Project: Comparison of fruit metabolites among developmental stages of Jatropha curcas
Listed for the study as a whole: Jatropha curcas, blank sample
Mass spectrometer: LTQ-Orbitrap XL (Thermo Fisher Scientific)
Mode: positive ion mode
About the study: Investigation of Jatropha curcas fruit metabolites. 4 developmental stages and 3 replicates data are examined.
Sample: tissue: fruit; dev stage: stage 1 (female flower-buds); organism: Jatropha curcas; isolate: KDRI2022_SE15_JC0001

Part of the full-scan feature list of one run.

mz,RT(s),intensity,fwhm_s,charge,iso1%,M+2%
397.170,1030,2.1e5,9,1,13,-
523.103,1030,1.6e5,9,1,16,-
285.097,1030,9.7e4,7,-,-,-
669.124,1030,9.0e4,14,1,40,-
1068.320,1030,8.2e4,7,-,-,-
470.166,1030,8.0e4,9,-,-,-
435.129,1030,6.8e4,9,-,-,-
414.197,1031,3.1e5,9,1,15,-
379.160,1031,3.0e5,9,1,19,-
621.142,1031,9.5e4,14,1,32,-
157.086,1031,7.5e4,18,-,-,-
187.108,1031,6.6e4,9,-,-,-
657.229,1033,3.6e5,9,1,36,-
404.182,1033,1.3e5,9,-,-,-
601.260,1033,1.1e5,9,-,-,-
231.170,1035,5.5e5,9,1,12,-
1217.362,1035,2.7e5,9,1,69,27
281.113,1035,1.6e5,9,-,-,-
409.187,1037,4.8e5,7,1,20,-
476.260,1037,3.0e5,10,1,23,-
283.119,1037,2.0e5,7,3,38,-
295.129,1037,1.8e5,9,-,-,-
909.209,1037,1.8e5,10,1,46,-
1005.169,1037,1.4e5,7,1,45,-
424.174,1037,1.2e5,9,2,48,-
316.187,1037,1.0e5,21,1,20,-
145.086,1037,7.5e4,19,-,-,-
1113.300,1037,6.1e4,7,-,-,-
205.107,1038,8.4e4,9,-,-,-
176.013,1038,7.3e4,177,-,-,-
649.297,1038,5.8e4,7,-,-,-
300.202,1040,3.7e5,9,1,10,-
205.092,1040,1.1e5,10,-,-,-
803.288,1040,8.8e4,7,1,46,-
283.175,1040,8.6e4,9,-,-,-
283.081,1040,7.9e4,9,-,-,-
328.233,1040,7.8e4,9,-,-,-
664.172,1040,7.6e4,9,-,-,-
689.183,1042,5.8e5,9,1,32,6
599.197,1042,2.6e5,9,1,37,-
613.176,1042,1.5e5,9,1,31,-
361.113,1042,8.8e4,9,-,-,-
378.139,1042,8.5e4,9,-,-,-
485.092,1044,5.4e5,9,1,23,-
743.203,1044,5.0e5,11,1,34,8
986.205,1044,3.5e5,7,1,43,-
333.082,1044,3.3e5,9,-,-,-
616.224,1044,2.6e5,13,1,27,-
507.074,1044,1.7e5,9,-,-,-
282.537,1044,1.6e5,9,-,-,-
527.061,1044,1.5e5,7,-,-,-
297.061,1044,1.2e5,9,-,-,-
290.523,1044,1.1e5,7,-,-,-
522.124,1044,1.0e5,11,1,27,-
887.261,1044,8.5e4,9,1,40,-
437.144,1044,8.1e4,13,-,-,-
153.018,1044,8.0e4,9,-,-,-
1052.458,1044,7.3e4,9,2,184,-
279.050,1044,7.1e4,9,-,-,-
171.029,1044,6.9e4,9,-,-,-
523.048,1044,6.5e4,7,-,-,-
555.056,1044,6.0e4,9,-,-,-
274.548,1045,6.1e4,7,-,-,-
204.087,1047,7.3e4,9,-,-,-
301.092,1047,6.8e4,15,-,-,-
380.091,1049,4.4e5,9,1,21,-
615.192,1049,2.7e5,7,1,22,-
632.219,1049,2.2e5,9,1,29,-
313.092,1051,1.1e5,18,-,-,-
284.076,1051,9.9e4,9,-,-,-
205.542,1051,6.8e4,7,-,-,-
474.256,1051,6.7e4,7,-,-,-
1318.362,1053,1.4e5,9,1,75,32
663.150,1053,1.2e5,7,2,45,-
649.113,1053,7.2e4,9,-,-,-
329.565,1053,6.7e4,7,-,-,-
670.144,1053,6.6e4,9,2,59,-
346.150,1055,1.8e5,9,-,-,-
819.089,1055,1.6e5,11,1,36,-
1006.137,1055,1.4e5,9,1,42,-
976.345,1055,8.1e4,7,-,-,-
403.157,1056,1.3e5,7,-,-,-
295.102,1056,1.1e5,9,-,-,-
405.133,1056,1.0e5,9,-,-,-
381.175,1056,9.8e4,7,-,-,-
210.065,1056,7.4e4,9,-,-,-
219.123,1056,7.1e4,9,-,-,-
249.133,1056,6.6e4,9,-,-,-
234.135,1056,6.3e4,7,-,-,-
1122.403,1058,1.1e5,7,1,52,-
795.171,1058,1.1e5,9,1,40,-
189.076,1058,7.6e4,9,-,-,-
402.594,1058,6.2e4,9,-,-,-
153.127,1060,2.7e5,8,1,8,-
351.201,1060,2.1e5,8,-,-,-
333.191,1060,1.1e5,10,-,-,-
747.189,1060,6.2e4,9,-,-,-
163.096,1062,5.9e5,8,-,-,-
325.149,1062,4.2e5,10,1,14,-
395.113,1062,1.7e5,10,-,-,-
